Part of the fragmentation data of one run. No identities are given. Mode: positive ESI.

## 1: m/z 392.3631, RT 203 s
strong (>30%): 59.0623
medium (5-30%): 392.3635 149.0236 234.2023 150.0306 271.9406 204.1967 351.3051
weak (<5%): 113.0609 250.2065 331.9863

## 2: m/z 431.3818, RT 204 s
strong (>30%): 237.0833 431.3828 195.0353
medium (5-30%): 116.9687 244.1904 161.0354 414.3245 243.0092 413.3153 181.1595
weak (<5%): 211.1722 161.1371 228.1970 227.1644 193.1590 225.0116 371.1710 147.1202 319.0641 179.0450 279.1230 134.9896 123.1234 121.0975

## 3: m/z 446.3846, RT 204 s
strong (>30%): 446.3847 59.0632 411.3312
medium (5-30%): 60.0690 309.2072 60.0621 313.2709 309.2347 386.2570
weak (<5%): 429.3390 429.3756 429.9138 369.2972

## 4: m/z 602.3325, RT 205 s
strong (>30%): 602.3386 217.0167 408.3116
medium (5-30%): 250.1748 221.1747 220.1655 81.0215 558.2087 221.1828 248.1575
weak (<5%): 266.1641 232.9796

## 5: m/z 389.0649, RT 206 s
strong (>30%): 195.0361 116.9682
medium (5-30%): 371.0557 389.0687
weak (<5%): 134.9779 152.9882

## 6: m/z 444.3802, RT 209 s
strong (>30%): 444.3775 59.0625
medium (5-30%): 311.2863 324.2265
weak (<5%): 384.2539 347.3115 323.2376 427.2904 58.8929

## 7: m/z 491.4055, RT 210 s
strong (>30%): 491.4004
medium (5-30%): 59.0628 431.2463 100.1111 474.3765 474.3485 126.0255 371.2121 432.2379 432.2760 430.9872 409.3084 474.1853 372.2488 195.0402 409.2784 359.0993
weak (<5%): 83.0898 195.0308 431.1749 431.2258 323.1044

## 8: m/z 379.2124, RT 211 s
strong (>30%): 149.0223 279.0862 214.9526 280.0971 256.9635
medium (5-30%): 154.9304 258.9503 362.2959 298.0142 257.0008 196.9490 195.0443
weak (<5%): 217.0216 113.1326

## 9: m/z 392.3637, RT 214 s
strong (>30%): 149.0236 59.0625 392.3648 150.0270
medium (5-30%): 113.0599 357.2975 195.0354 168.0364 167.0361 375.2109 71.0903 196.0508 271.9364 197.0381
weak (<5%): 114.1369 113.1321 135.1115 117.9687

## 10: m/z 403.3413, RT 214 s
strong (>30%): 385.3358
medium (5-30%): 329.2399 195.0408 217.0212 163.1450 244.1955 386.3451 282.9742 236.9554 125.1041 81.0680 228.2010
weak (<5%): 131.0858 119.0712 383.3687

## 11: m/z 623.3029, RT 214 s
strong (>30%): 623.2985
medium (5-30%): 371.0537 59.0637 563.2476 561.2701 487.2251 563.2794
weak (<5%): 614.9395 563.2576 195.0472 232.9910 195.0383 185.0667

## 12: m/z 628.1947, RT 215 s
strong (>30%): 371.1014 355.0692 628.1966
medium (5-30%): 281.0512 445.1212 587.2337 223.0630 266.9999 429.0897 341.0189 611.1516 593.1449 207.0336 297.0794 611.1680
weak (<5%): 149.0446 315.0965 415.2496 195.0341 241.0734 225.0418 133.0837

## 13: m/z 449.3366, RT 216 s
strong (>30%): 414.3251 342.3107 432.3403 59.0640 449.3319 195.0368
medium (5-30%): 129.0550 116.9693 396.3291 346.9167 341.3093 255.0069 388.9765 341.2881 148.0748 330.9257
weak (<5%): 244.8355 396.3090 381.2905 95.0879 254.9934

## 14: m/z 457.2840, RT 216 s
strong (>30%): 323.2252 457.2825
medium (5-30%): 341.2376 397.2622
weak (<5%): 396.9890 232.9812

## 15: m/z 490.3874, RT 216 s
strong (>30%): 490.3814 100.1135
medium (5-30%): 323.2328 435.2341
weak (<5%): 83.0864 59.0609 113.0561

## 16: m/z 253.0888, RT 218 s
strong (>30%): 195.0359 116.9681 59.0626
medium (5-30%): 253.0901 134.9784
weak (<5%): 114.9522 88.9375 152.9909

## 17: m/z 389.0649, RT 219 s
strong (>30%): 195.0359
medium (5-30%): 116.9681 371.0531 389.0658
weak (<5%): 134.9784

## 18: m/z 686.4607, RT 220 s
strong (>30%): 686.4614 445.1863
medium (5-30%): 279.1212 310.3094 501.2432 311.3121 557.3129 669.5126 335.1869
weak (<5%): 342.3075 341.2989 669.6127 341.0204 219.1763 328.3387 360.3188 359.3118 669.6276 391.2437 327.3383 669.4694 149.0632 613.3680 335.1738 415.1700

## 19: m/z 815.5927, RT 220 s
strong (>30%): 457.2832 815.5873 755.5661
medium (5-30%): 323.2265 681.5314 397.2629 663.5189 415.2713
weak (<5%): 341.2341 341.3047

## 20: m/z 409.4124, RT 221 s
strong (>30%): 149.0226 100.1135 150.0244 392.2854
medium (5-30%): 392.3108 168.0336 409.4109 83.0893
weak (<5%): 167.0352

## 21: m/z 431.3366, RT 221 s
strong (>30%): 237.0855 195.0342 431.3415 341.3020
medium (5-30%): 116.9674 129.0564 413.3216 267.2638 413.3407 340.2897 383.3059 147.0663
weak (<5%): 166.1418 57.0374 71.0862

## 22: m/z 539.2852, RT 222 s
strong (>30%): 479.2650 405.2268
medium (5-30%): 539.2827
weak (<5%): 213.0007

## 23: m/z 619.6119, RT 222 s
strong (>30%): 310.3126 184.0739
medium (5-30%): 619.6196 619.6056 293.2747
weak (<5%): 293.3035 275.2824 261.1223 561.3257 226.2148 142.1430 293.2873 275.2719 121.1071 81.0694

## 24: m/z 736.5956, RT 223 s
strong (>30%): 557.4419 360.3185 378.2898 342.3086 359.3158 361.3207 377.3450 341.3055 343.3100
medium (5-30%): 378.3477 376.3421 736.5956 268.2712 267.2680 557.9454
weak (<5%): 415.2722 323.2248 245.1583 269.2748 378.7888

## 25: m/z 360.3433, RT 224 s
strong (>30%): 342.3084
medium (5-30%): 268.2701 286.2822
weak (<5%): 71.0866 57.0723 267.2667 95.0874 85.1025 123.1168 250.2579 97.1024 81.0707

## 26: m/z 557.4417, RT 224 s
strong (>30%): 378.2892 557.4414
medium (5-30%): 323.2265 415.2738 245.1582
weak (<5%): 223.0486 341.3020 131.0005 341.2390

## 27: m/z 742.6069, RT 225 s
strong (>30%): 383.3038 707.5955 382.3011 441.3361 384.3065 381.2967
medium (5-30%): 725.6011 607.5661 341.3043
weak (<5%): 157.0669 402.2929

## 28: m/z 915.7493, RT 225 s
strong (>30%): 557.4426 378.2893
medium (5-30%): 736.5959
weak (<5%): 557.9386

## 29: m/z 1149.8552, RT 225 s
strong (>30%): 791.5441
medium (5-30%): 755.5675 1149.8459
weak (<5%): 663.5227 681.5342 433.2397

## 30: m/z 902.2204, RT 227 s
strong (>30%): 723.0682 690.5640
medium (5-30%): 755.5695 902.2205 323.2246 381.2976 397.2620 681.5286 723.5746 415.2726
weak (<5%): 543.9161 663.5322 756.5687 830.4952 663.5060 630.5449 543.8381 691.5813 341.2361

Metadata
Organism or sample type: Mus musculus
Sample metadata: material: sciatic nerve; strain: BL6 (C57BL/6J); time: 36 weeks of age; treatment: control diet; genotype: db/+ heterozygote; method: QTOF positive mode
Data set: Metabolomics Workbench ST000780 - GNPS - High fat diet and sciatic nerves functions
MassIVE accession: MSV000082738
